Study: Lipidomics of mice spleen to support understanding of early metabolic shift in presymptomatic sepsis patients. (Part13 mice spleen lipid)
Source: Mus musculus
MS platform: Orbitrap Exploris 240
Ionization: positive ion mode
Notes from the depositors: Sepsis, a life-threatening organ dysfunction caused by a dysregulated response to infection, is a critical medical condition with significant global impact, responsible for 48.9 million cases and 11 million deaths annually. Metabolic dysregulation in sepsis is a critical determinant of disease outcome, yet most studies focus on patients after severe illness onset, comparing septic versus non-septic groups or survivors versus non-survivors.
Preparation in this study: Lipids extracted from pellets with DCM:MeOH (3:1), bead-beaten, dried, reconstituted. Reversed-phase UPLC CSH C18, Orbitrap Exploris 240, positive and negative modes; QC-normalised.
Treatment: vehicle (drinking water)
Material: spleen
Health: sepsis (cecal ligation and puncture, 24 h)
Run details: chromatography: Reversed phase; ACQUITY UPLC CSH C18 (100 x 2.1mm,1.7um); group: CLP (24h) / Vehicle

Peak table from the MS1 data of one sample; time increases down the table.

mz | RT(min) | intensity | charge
776.197 | 5.32 | 4.0e5 | 1
462.147 | 5.33 | 1.9e6 | 1
701.559 | 5.33 | 1.9e6 | 1
445.120 | 5.33 | 1.3e6 | 1
612.200 | 5.34 | 3.1e6 | 1
773.532 | 5.34 | 6.2e5 | 1
790.559 | 5.36 | 1.5e6 | 1
808.512 | 5.39 | 2.7e6 | 1
804.553 | 5.39 | 1.6e6 | 1
940.229 | 5.41 | 2.2e6 | 1
926.250 | 5.41 | 7.6e5 | 1
804.266 | 5.41 | 7.4e5 | -
684.256 | 5.41 | 5.4e5 | -
426.431 | 5.41 | 5.3e5 | 1
282.905 | 5.41 | 3.2e5 | -
656.423 | 5.41 | 3.2e5 | -
468.389 | 5.41 | 2.6e5 | -
202.078 | 5.42 | 3.2e6 | 1
712.292 | 5.42 | 1.8e6 | 1
299.062 | 5.42 | 5.9e5 | 1
711.268 | 5.42 | 3.7e5 | -
675.199 | 5.42 | 3.5e5 | -
355.070 | 5.43 | 2.1e6 | 1
684.454 | 5.43 | 1.4e6 | 1
704.523 | 5.43 | 1.2e6 | 1
968.261 | 5.43 | 1.2e6 | 1
671.182 | 5.43 | 1.1e6 | -
726.305 | 5.43 | 1.0e6 | 1
672.180 | 5.43 | 8.4e5 | -
577.126 | 5.43 | 6.6e5 | -
697.254 | 5.43 | 5.6e5 | -
933.125 | 5.43 | 5.5e5 | 1
578.127 | 5.43 | 4.8e5 | 1
429.089 | 5.43 | 2.8e5 | -
691.171 | 5.44 | 1.2e6 | 1
203.086 | 5.44 | 8.5e5 | -
954.242 | 5.44 | 6.1e5 | 1
611.364 | 5.44 | 5.3e5 | 1
685.259 | 5.44 | 3.4e5 | -
610.184 | 5.44 | 2.7e5 | -
744.260 | 5.45 | 4.8e5 | -
806.265 | 5.45 | 3.5e5 | -
805.265 | 5.45 | 3.1e5 | -
716.229 | 5.46 | 2.6e6 | 1
674.166 | 5.46 | 3.4e5 | 1
728.523 | 5.48 | 4.6e5 | -
1000.268 | 5.48 | 3.1e5 | 1
419.314 | 5.48 | 2.8e5 | 2
880.584 | 5.49 | 6.2e5 | -
837.620 | 5.51 | 5.8e5 | 1
427.378 | 5.51 | 3.1e5 | -
881.587 | 5.52 | 2.9e5 | -
745.261 | 5.53 | 3.3e5 | -
834.528 | 5.54 | 1.5e6 | 1
859.533 | 5.54 | 9.5e5 | 1
881.515 | 5.54 | 5.6e5 | 1
972.163 | 5.54 | 5.5e5 | 1
599.504 | 5.54 | 5.4e5 | 1
730.245 | 5.54 | 3.6e5 | -
897.481 | 5.54 | 3.5e5 | 1
1028.226 | 5.54 | 3.3e5 | 1
754.538 | 5.55 | 3.0e6 | 1
804.226 | 5.55 | 2.7e6 | 1
818.242 | 5.55 | 2.6e6 | 1
783.110 | 5.55 | 1.8e6 | 1
745.154 | 5.55 | 1.0e6 | 1
1001.197 | 5.55 | 2.6e5 | 1
767.136 | 5.56 | 1.8e6 | 1
517.903 | 5.56 | 1.7e6 | 2
1034.798 | 5.57 | 4.7e5 | 1
788.196 | 5.58 | 3.2e5 | -
926.252 | 5.62 | 4.7e5 | -
928.252 | 5.63 | 3.9e5 | -
788.269 | 5.64 | 8.6e5 | 1
650.470 | 5.65 | 3.0e5 | 1
919.150 | 5.66 | 4.6e5 | 1
672.165 | 5.66 | 2.7e5 | -
940.228 | 5.67 | 3.2e6 | 1
933.127 | 5.67 | 6.6e5 | 1
917.148 | 5.67 | 4.5e5 | -
516.426 | 5.67 | 4.4e5 | 1
968.260 | 5.68 | 2.7e6 | 1
954.243 | 5.68 | 1.2e6 | 1
877.160 | 5.68 | 5.1e5 | 1
640.232 | 5.68 | 4.4e5 | 1
918.147 | 5.68 | 4.2e5 | -
885.549 | 5.70 | 6.7e5 | 1
907.531 | 5.70 | 4.0e5 | 1
902.575 | 5.71 | 3.3e6 | 1
698.499 | 5.71 | 1.2e6 | 1
923.498 | 5.71 | 2.7e5 | 1
754.564 | 5.72 | 1.7e6 | 1
726.530 | 5.72 | 5.5e5 | 1
625.519 | 5.72 | 3.9e5 | 1
360.363 | 5.73 | 4.8e5 | -
740.547 | 5.73 | 3.4e5 | 1
852.555 | 5.74 | 6.5e5 | 1
531.408 | 5.74 | 5.1e5 | 1
604.497 | 5.74 | 4.3e5 | 1
741.197 | 5.74 | 4.1e5 | 1
